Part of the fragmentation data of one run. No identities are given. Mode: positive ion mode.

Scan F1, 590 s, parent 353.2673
(86.094,9);(109.099,6);(183.103,5);
(184.075,102);(185.078,10);(225.248,5);
(240.239,6);(241.157,5);(242.146,5);
(264.270,28);(266.200,5);(266.279,5);
(317.189,6);(331.299,20);(351.152,8);
(351.261,16);(351.763,8);(353.268,999)

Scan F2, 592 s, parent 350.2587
(83.085,47);(95.086,45);(100.123,55);
(119.095,42);(173.097,54);(184.074,999);
(203.130,50);(215.951,45);(221.237,62);
(231.143,67);(239.236,92);(249.033,41);
(264.270,379);(265.270,101);(291.120,53);
(292.702,45);(313.206,113);(313.280,46);
(331.210,97);(339.048,44);(343.274,57);
(350.257,377)

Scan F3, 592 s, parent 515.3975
(112.029,129);(181.120,129);(197.081,129);
(210.974,143);(214.926,133);(227.168,180);
(231.141,133);(233.151,122);(265.198,143);
(295.195,289);(343.288,156);(349.232,133);
(350.257,999);(350.759,241);(351.265,143);
(371.263,129);(374.261,129);(375.185,143);
(380.788,177);(428.203,126);(435.229,150);
(471.248,126)

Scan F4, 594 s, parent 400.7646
(79.058,184);(104.108,136);(121.103,151);
(134.108,136);(166.017,158);(178.014,169);
(184.004,158);(184.076,999);(190.002,151);
(191.123,209);(207.079,198);(224.040,147);
(250.837,151);(265.273,257);(357.244,136);
(360.336,140);(379.254,272);(380.248,599);
(381.411,158);(389.255,397);(390.254,551);
(390.761,143)

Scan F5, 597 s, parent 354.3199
(86.097,151);(97.049,44);(109.067,52);
(113.081,78);(115.961,59);(117.074,93);
(125.001,127);(133.976,89);(135.927,48);
(169.193,58);(170.189,46);(174.974,47);
(184.074,999);(185.072,42);(239.239,53);
(258.840,56);(264.268,513);(265.270,201);
(282.843,43);(295.120,44);(331.297,131);
(354.322,114)

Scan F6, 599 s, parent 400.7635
(83.086,110);(86.099,126);(115.968,116);
(175.005,131);(184.072,999);(211.087,121);
(236.947,126);(255.996,116);(256.024,131);
(294.166,401);(312.203,134);(367.016,126);
(368.796,136);(378.012,134);(379.256,249);
(379.753,123);(380.252,170);(381.252,187);
(382.278,118);(389.254,485);(390.092,116);
(390.262,413)

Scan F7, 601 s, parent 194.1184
(131.949,106);(134.984,117);(135.044,362);
(149.058,110);(177.171,121);(184.865,128);
(194.121,999)

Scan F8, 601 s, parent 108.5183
(78.999,80);(86.004,192);(87.003,348);
(88.006,321);(90.902,174);(97.012,999);
(98.014,366);(107.015,236)

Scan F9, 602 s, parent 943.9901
(80.948,119);(146.981,174);(173.048,155);
(252.117,119);(278.960,110);(292.116,106);
(305.158,122);(319.965,145);(364.065,119);
(367.055,103);(374.728,103);(405.320,100);
(502.771,216);(509.280,103);(547.087,113);
(553.648,126);(622.716,103);(755.463,103);
(897.422,106);(921.954,116);(942.445,122);
(943.998,999)

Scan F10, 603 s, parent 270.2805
(97.097,207);(113.060,98);(116.108,92);
(133.931,75);(135.080,72);(144.912,92);
(179.111,60);(184.203,104);(197.056,63);
(205.140,164);(207.102,104);(211.086,63);
(223.978,109);(226.936,104);(228.958,112);
(233.113,104);(235.153,86);(247.834,75);
(270.280,999)

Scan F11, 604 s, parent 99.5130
(78.001,89);(79.001,110);(87.005,31);
(88.005,370);(89.004,180);(90.949,60);
(91.009,46);(96.011,58);(97.010,999);
(98.009,299)

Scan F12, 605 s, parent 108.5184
(87.005,678);(88.005,106);(89.004,162);
(95.012,183);(96.015,57);(97.009,999);
(97.062,73);(98.013,702);(106.015,223)

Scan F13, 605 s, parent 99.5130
(76.918,32);(78.999,252);(80.000,114);
(83.978,68);(83.997,57);(84.094,29);
(87.004,129);(88.005,587);(89.003,68);
(97.011,999);(97.101,69);(97.991,43);
(98.009,192)

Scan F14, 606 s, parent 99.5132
(79.000,211);(79.998,99);(84.949,70);
(88.006,649);(89.005,274);(92.944,70);
(96.011,65);(97.011,999);(98.010,215)

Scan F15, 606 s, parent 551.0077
(115.963,172);(162.909,220);(169.945,118);
(184.952,149);(191.107,113);(248.915,118);
(277.929,113);(321.115,160);(321.939,166);
(371.271,132);(376.914,129);(440.895,163);
(472.491,127);(490.106,121);(520.198,180);
(527.987,414);(528.983,242);(533.231,129);
(536.994,999);(537.501,124);(537.996,239);
(540.492,155)

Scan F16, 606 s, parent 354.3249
(75.027,55);(79.056,61);(83.089,62);
(86.099,56);(93.068,100);(96.090,54);
(121.071,92);(143.108,51);(165.132,63);
(184.074,999);(185.076,110);(197.079,75);
(197.189,52);(218.873,69);(262.254,59);
(264.236,95);(264.268,320);(265.265,83);
(296.082,61);(313.301,52);(331.308,148);
(344.171,79)

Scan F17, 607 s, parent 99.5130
(79.000,185);(79.992,80);(83.086,130);
(83.997,25);(87.006,241);(88.005,838);
(89.002,259);(96.011,152);(97.009,999);
(98.008,279)

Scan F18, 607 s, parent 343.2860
(81.072,125);(115.077,135);(125.003,164);
(127.044,61);(130.931,112);(131.928,93);
(133.930,148);(165.045,116);(184.076,999);
(185.912,64);(192.000,132);(211.854,109);
(226.911,135);(231.105,132);(247.804,67);
(256.263,109);(261.882,122);(264.269,93);
(265.268,112);(327.275,148);(341.087,55);
(341.204,90)

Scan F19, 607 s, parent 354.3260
(79.019,104);(82.067,98);(83.089,205);
(95.088,122);(97.067,150);(123.115,101);
(124.094,106);(125.003,179);(184.075,999);
(185.083,238);(212.217,106);(213.118,124);
(217.191,96);(221.189,124);(264.268,833);
(265.272,173);(283.177,98);(293.100,106);
(301.288,137);(322.260,106);(331.307,432);
(332.306,148)

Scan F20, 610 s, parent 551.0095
(95.010,223);(211.151,112);(362.762,136);
(384.763,103);(420.700,105);(472.488,149);
(480.995,355);(510.985,129);(519.519,118);
(525.703,116);(526.494,142);(527.993,596);
(528.492,307);(528.980,436);(529.999,267);
(536.995,999);(537.208,138);(537.500,506);
(537.992,482);(538.991,206);(540.001,147);
(543.880,131)

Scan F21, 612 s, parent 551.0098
(95.013,380);(115.964,277);(117.961,249);
(135.041,202);(158.962,197);(247.934,202);
(339.288,197);(384.286,220);(385.187,272);
(433.946,202);(453.973,305);(481.983,197);
(491.326,263);(527.057,263);(527.991,638);
(528.496,277);(528.994,314);(536.997,999);
(537.505,286);(537.989,446);(538.501,239);
(541.375,197)

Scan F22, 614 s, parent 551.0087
(117.959,106);(162.941,97);(308.964,106);
(321.121,111);(362.900,104);(393.260,116);
(420.223,127);(442.985,109);(450.213,97);
(472.008,125);(480.994,229);(497.964,95);
(526.995,274);(527.995,999);(528.493,249);
(528.994,301);(529.985,147);(530.169,156);
(531.292,172);(536.999,704);(537.502,102);
(538.009,161)

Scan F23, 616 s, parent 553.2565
(135.971,47);(157.896,43);(195.112,44);
(223.023,49);(320.928,52);(321.758,42);
(326.134,41);(433.939,40);(434.120,43);
(453.943,50);(454.490,48);(474.080,43);
(497.467,48);(510.983,57);(525.679,41);
(526.996,53);(528.017,41);(528.990,61);
(536.990,106);(537.509,58);(539.515,54);
(553.258,999)

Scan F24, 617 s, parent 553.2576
(115.968,49);(118.956,40);(153.093,44);
(181.953,57);(197.071,40);(209.796,46);
(247.927,97);(273.061,48);(291.235,51);
(371.110,65);(380.778,41);(410.901,43);
(450.464,42);(480.987,87);(497.965,41);
(498.479,41);(510.481,50);(527.991,246);
(528.985,86);(537.006,149);(549.039,52);
(553.255,999)

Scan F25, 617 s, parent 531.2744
(111.044,76);(119.085,999);(120.091,282);
(133.065,127);(133.976,84);(137.055,84);
(137.098,76);(156.044,76);(157.055,74);
(236.114,76);(239.088,96);(251.040,118);
(253.044,90);(263.128,355);(281.299,88);
(296.186,88);(356.289,76);(369.890,84);
(431.716,78);(441.485,76);(471.262,135);
(531.276,210)

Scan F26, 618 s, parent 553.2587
(77.005,119);(95.009,126);(117.958,176);
(134.993,101);(178.099,85);(197.078,99);
(290.198,96);(321.926,158);(370.988,87);
(371.099,85);(380.019,119);(381.263,82);
(453.948,105);(462.885,99);(483.493,158);
(527.994,520);(528.996,110);(531.223,92);
(536.998,543);(537.505,234);(537.999,254);
(553.256,999)

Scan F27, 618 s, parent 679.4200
(82.948,142);(86.094,131);(133.063,139);
(135.025,109);(153.005,109);(177.088,131);
(184.077,255);(203.181,128);(245.119,109);
(250.886,113);(281.864,146);(302.909,109);
(305.985,168);(353.281,131);(437.707,146);
(446.762,182);(457.329,113);(477.922,146);
(511.142,164);(546.329,128);(596.078,142);
(679.415,999)

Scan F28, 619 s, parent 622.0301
(128.065,34);(164.959,31);(184.968,49);
(207.180,29);(227.926,40);(247.909,33);
(247.935,37);(269.936,54);(289.942,82);
(290.923,50);(311.944,38);(351.962,55);
(393.972,56);(415.991,33);(455.993,49);
(475.991,43);(540.003,103);(541.012,35);
(558.014,58);(619.408,51);(620.414,39);
(622.030,999)

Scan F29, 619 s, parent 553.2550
(95.011,301);(115.964,770);(117.959,311);
(133.978,236);(181.085,167);(219.010,160);
(229.926,151);(269.021,147);(283.009,160);
(365.886,197);(373.109,167);(429.055,177);
(471.985,206);(511.004,279);(527.997,661);
(528.483,223);(529.002,160);(529.495,252);
(536.997,737);(537.994,377);(539.003,262);
(553.259,999)

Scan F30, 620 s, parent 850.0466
(134.992,71);(184.074,189);(227.931,56);
(230.928,59);(236.962,59);(245.935,101);
(248.917,53);(266.922,60);(299.932,65);
(317.940,51);(319.937,62);(320.918,48);
(432.939,56);(451.949,86);(488.871,49);
(543.970,52);(563.975,54);(675.981,178);
(808.003,999);(809.026,144);(810.008,97);
(850.050,200)

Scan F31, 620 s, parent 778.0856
(86.094,29);(125.001,89);(184.074,999);
(185.079,54);(693.991,64);(736.030,31)

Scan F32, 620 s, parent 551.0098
(76.934,114);(80.946,146);(95.011,149);
(115.965,448);(146.982,114);(170.940,149);
(184.074,308);(224.064,141);(266.932,123);
(271.917,138);(300.194,126);(321.933,138);
(384.708,146);(471.989,129);(527.995,328);
(528.208,141);(528.507,152);(530.019,193);
(536.998,999);(537.509,123);(538.982,126);
(539.485,129)

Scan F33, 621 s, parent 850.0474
(104.106,22);(164.961,25);(175.987,36);
(182.976,27);(183.959,22);(184.070,71);
(225.932,40);(227.925,44);(245.938,25);
(248.920,32);(299.928,32);(319.936,37);
(359.943,23);(413.777,22);(431.941,21);
(451.947,42);(675.986,51);(807.999,999);
(809.000,181);(810.003,38);(850.048,196)

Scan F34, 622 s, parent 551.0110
(82.946,137);(95.013,168);(115.965,268);
(117.960,203);(155.107,141);(165.023,137);
(212.919,148);(254.975,144);(257.888,127);
(285.819,127);(355.073,209);(378.193,130);
(498.948,127);(526.986,141);(527.988,330);
(528.687,185);(528.992,213);(530.351,130);
(536.999,999);(537.992,216);(547.971,130);
(549.391,165)

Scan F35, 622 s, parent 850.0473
(104.108,20);(184.074,149);(228.913,24);
(248.918,42);(289.950,32);(478.326,21);
(655.960,24);(675.982,20);(807.538,24);
(808.003,999);(809.005,225);(850.051,236)

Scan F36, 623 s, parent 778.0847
(125.001,100);(184.074,999);(185.077,51);
(693.991,34)

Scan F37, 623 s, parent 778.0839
(86.097,31);(125.001,60);(184.074,999);
(185.076,32);(693.996,62)

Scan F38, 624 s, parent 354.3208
(75.935,61);(77.006,117);(80.020,68);
(83.035,74);(86.098,186);(113.077,66);
(117.074,158);(125.001,100);(184.073,999);
(184.898,61);(237.239,66);(256.261,91);
(264.271,710);(265.272,109);(277.179,61);
(284.302,74);(295.286,77);(313.290,161);
(315.750,63);(331.306,229);(332.306,83);
(354.316,163)

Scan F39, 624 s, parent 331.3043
(75.027,132);(91.053,205);(109.100,145);
(117.057,230);(117.073,171);(122.103,115);
(129.074,145);(150.991,137);(163.903,171);
(167.072,145);(173.134,141);(207.127,149);
(239.236,120);(248.955,154);(259.242,128);
(259.860,149);(308.897,162);(309.833,115);
(313.268,124);(314.288,188);(315.278,120);
(331.303,999)

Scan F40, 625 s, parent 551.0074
(115.965,280);(116.959,210);(117.961,247);
(196.941,181);(339.947,177);(384.262,251);
(385.741,185);(470.506,210);(488.781,177);
(495.895,177);(500.820,181);(509.881,177);
(509.960,177);(519.011,181);(527.001,177);
(528.004,999);(528.492,234);(528.993,243);
(529.177,173);(536.994,674);(537.497,691);
(538.005,181)

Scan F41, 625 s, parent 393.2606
(125.002,137);(149.023,212);(162.911,119);
(173.017,112);(180.955,137);(184.076,999);
(185.049,128);(220.858,106);(240.985,181);
(248.090,119);(259.992,140);(260.226,122);
(269.071,115);(277.216,112);(279.156,112);
(303.685,109);(318.160,115);(333.018,144);
(353.296,115);(371.267,253);(380.278,134);
(384.267,125)

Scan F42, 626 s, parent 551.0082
(115.964,266);(117.959,202);(123.118,116);
(135.971,195);(151.992,156);(176.015,159);
(185.091,131);(246.924,119);(259.943,128);
(267.005,144);(320.923,180);(419.689,122);
(433.512,156);(436.884,153);(472.505,125);
(525.891,150);(527.995,724);(528.488,254);
(529.003,162);(536.998,999);(537.499,385);
(537.997,425)

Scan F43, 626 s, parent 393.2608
(86.095,106);(128.000,90);(154.002,103);
(168.994,90);(174.012,90);(174.950,140);
(174.993,161);(184.075,999);(184.114,108);
(252.116,106);(264.272,92);(274.156,116);
(307.229,92);(309.147,98);(322.948,87);
(325.310,92);(358.221,108);(384.264,119);
(384.762,87);(385.331,161);(391.754,137);
(393.259,262)

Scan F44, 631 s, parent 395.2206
(110.972,261);(122.975,240);(140.984,254);
(145.016,254);(153.030,198);(156.978,222);
(158.993,526);(170.999,201);(173.014,290);
(174.994,455);(184.078,300);(185.009,226);
(187.023,297);(189.005,597);(199.001,325);
(209.085,300);(313.169,230);(331.181,759);
(349.189,424);(367.199,999);(368.207,240);
(372.210,198)

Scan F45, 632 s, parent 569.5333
(86.097,168);(96.015,142);(115.968,136);
(116.977,104);(117.960,136);(175.994,118);
(190.999,104);(211.104,115);(317.260,102);
(322.118,104);(337.178,123);(365.169,115);
(427.198,104);(440.717,99);(441.230,107);
(497.490,125);(528.001,99);(563.161,115);
(566.335,179);(566.570,102);(567.448,107);
(569.528,999)

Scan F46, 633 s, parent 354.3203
(95.007,52);(98.976,52);(109.103,56);
(124.996,122);(147.085,56);(148.081,61);
(167.097,75);(171.110,84);(181.189,75);
(184.073,999);(185.073,174);(209.076,66);
(225.096,67);(231.147,73);(236.244,75);
(264.269,523);(265.270,98);(313.236,61);
(313.309,87);(326.827,67);(331.308,468);
(350.317,101)

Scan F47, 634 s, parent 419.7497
(86.097,252);(151.025,192);(154.969,274);
(167.039,214);(177.005,173);(184.075,999);
(198.997,210);(199.026,180);(209.050,308);
(210.998,218);(231.018,210);(239.057,218);
(261.122,203);(306.136,199);(335.146,289);
(337.167,687);(338.170,470);(339.164,207);
(340.166,184);(380.246,353);(389.262,406);
(389.744,229)

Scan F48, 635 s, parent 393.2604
(123.039,162);(139.076,155);(143.006,172);
(160.005,136);(167.035,155);(170.994,146);
(184.074,999);(203.017,142);(233.118,159);
(237.240,122);(265.277,126);(330.207,136);
(349.195,129);(349.318,136);(353.282,129);
(362.762,142);(367.201,172);(368.300,189);
(379.796,136);(385.758,149);(391.211,172);
(391.236,146)

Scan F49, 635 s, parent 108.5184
(78.999,233);(84.950,138);(85.009,51);
(87.003,229);(88.005,739);(89.002,150);
(89.907,99);(96.006,138);(97.008,667);
(98.014,999);(98.920,103);(106.013,316)

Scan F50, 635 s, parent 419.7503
(86.097,144);(125.002,264);(140.985,114);
(142.985,123);(151.005,165);(155.001,127);
(157.199,100);(166.062,111);(181.053,114);
(184.074,999);(184.885,125);(191.008,125);
(191.039,107);(203.020,165);(205.010,121);
(253.072,144);(332.167,102);(337.169,299);
(338.175,345);(339.162,141);(353.830,109);
(396.849,116)

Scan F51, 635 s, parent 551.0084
(80.951,180);(115.963,345);(117.962,337);
(119.956,152);(123.044,152);(184.075,173);
(193.127,156);(218.991,165);(225.035,193);
(247.120,156);(250.840,173);(285.006,217);
(321.976,160);(472.001,165);(472.981,221);
(527.996,851);(528.489,325);(536.991,999);
(537.500,498);(538.005,722);(538.501,490);
(548.832,160)

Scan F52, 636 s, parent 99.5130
(76.933,28);(78.999,164);(84.941,24);
(86.999,29);(88.005,497);(89.002,72);
(97.011,999);(98.008,370)

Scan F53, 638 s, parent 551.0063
(85.102,187);(95.011,430);(117.958,313);
(133.971,182);(144.085,295);(168.084,178);
(184.077,161);(195.793,161);(225.052,252);
(321.933,265);(482.002,213);(482.494,187);
(527.996,999);(528.988,365);(529.999,282);
(536.996,973);(537.505,278);(538.006,417);
(538.992,213);(539.496,213);(540.531,248);
(545.967,265)

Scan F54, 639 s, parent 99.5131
(79.001,79);(79.998,38);(84.996,36);
(88.005,569);(89.003,276);(97.011,999);
(98.010,309)

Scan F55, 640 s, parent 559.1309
(83.016,32);(93.052,35);(149.045,32);
(177.117,37);(223.198,33);(226.041,40);
(252.140,35);(283.065,42);(300.078,44);
(311.145,31);(316.105,33);(341.237,42);
(357.067,32);(361.983,33);(373.098,80);
(393.260,33);(401.097,33);(432.086,49);
(453.238,33);(521.312,31);(538.506,43);
(559.133,999)

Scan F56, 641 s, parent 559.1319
(124.047,54);(181.081,58);(184.073,64);
(208.037,66);(232.799,45);(255.044,41);
(261.037,44);(281.269,57);(299.069,62);
(325.101,47);(356.069,66);(357.069,54);
(370.764,47);(371.113,62);(372.108,57);
(373.122,47);(385.254,48);(432.735,41);
(432.783,48);(448.728,44);(480.993,48);
(559.134,999)

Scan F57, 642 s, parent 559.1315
(95.087,65);(115.087,83);(130.056,74);
(140.897,65);(217.031,53);(225.055,115);
(241.082,57);(259.209,64);(264.267,60);
(267.123,67);(281.048,53);(288.015,60);
(326.026,65);(394.254,62);(425.763,53);
(456.765,60);(470.676,69);(484.589,76);
(500.264,74);(503.164,79);(505.161,55);
(559.136,999)

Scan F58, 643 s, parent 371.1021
(75.026,175);(77.006,503);(91.059,130);
(95.016,200);(97.064,134);(117.074,153);
(149.134,115);(202.178,111);(207.032,127);
(225.239,146);(230.096,118);(257.117,156);
(286.000,115);(313.299,169);(324.957,118);
(331.305,999);(332.306,124);(346.973,111);
(349.304,137);(355.075,153);(357.072,204);
(359.738,162)

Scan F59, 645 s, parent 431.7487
(86.098,999);(117.067,171);(150.979,220);
(153.986,167);(155.001,375);(159.019,175);
(163.016,306);(169.017,241);(174.999,171);
(177.003,245);(182.012,192);(182.938,159);
(184.076,832);(189.003,436);(193.019,208);
(215.047,204);(249.081,159);(251.064,171);
(273.092,163);(370.187,171);(384.159,184);
(419.263,184)

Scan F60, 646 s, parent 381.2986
(81.075,36);(84.084,30);(101.059,37);
(102.090,34);(121.033,38);(175.002,25);
(217.988,37);(240.226,29);(245.103,32);
(251.050,46);(253.107,32);(303.297,33);
(306.729,36);(309.076,41);(321.321,42);
(338.337,102);(355.808,26);(359.342,27);
(360.066,49);(364.294,37);(378.790,56);
(381.300,999)

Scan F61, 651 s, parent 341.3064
(85.104,128);(96.090,119);(97.105,91);
(122.978,137);(143.052,122);(170.076,155);
(184.073,128);(198.055,137);(200.009,94);
(202.152,140);(219.158,100);(247.260,94);
(249.258,158);(258.812,113);(265.279,128);
(277.297,119);(289.173,125);(301.059,100);
(324.296,122);(338.902,104);(339.268,100);
(341.305,999)

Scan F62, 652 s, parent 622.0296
(191.958,69);(212.914,40);(245.938,50);
(247.932,53);(261.117,38);(267.939,43);
(269.938,56);(290.930,92);(291.940,43);
(311.976,46);(329.963,50);(351.970,54);
(367.219,37);(393.968,61);(394.951,36);
(478.001,61);(480.446,77);(540.010,119);
(541.018,43);(558.003,58);(620.437,39);
(622.030,999)

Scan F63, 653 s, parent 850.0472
(184.075,289);(212.908,45);(227.926,46);
(228.911,93);(230.926,39);(236.957,57);
(245.941,150);(246.921,45);(254.973,50);
(305.978,43);(319.924,75);(431.952,39);
(451.965,40);(469.211,41);(541.969,44);
(543.977,57);(675.974,107);(807.844,41);
(808.004,999);(809.007,268);(810.000,59);
(850.055,120)

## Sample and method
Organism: Homo sapiens
Mass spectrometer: maXis 4G
Preparation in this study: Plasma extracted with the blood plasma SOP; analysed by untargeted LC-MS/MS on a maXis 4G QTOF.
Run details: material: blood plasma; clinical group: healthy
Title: Nobel twin study blood plasma
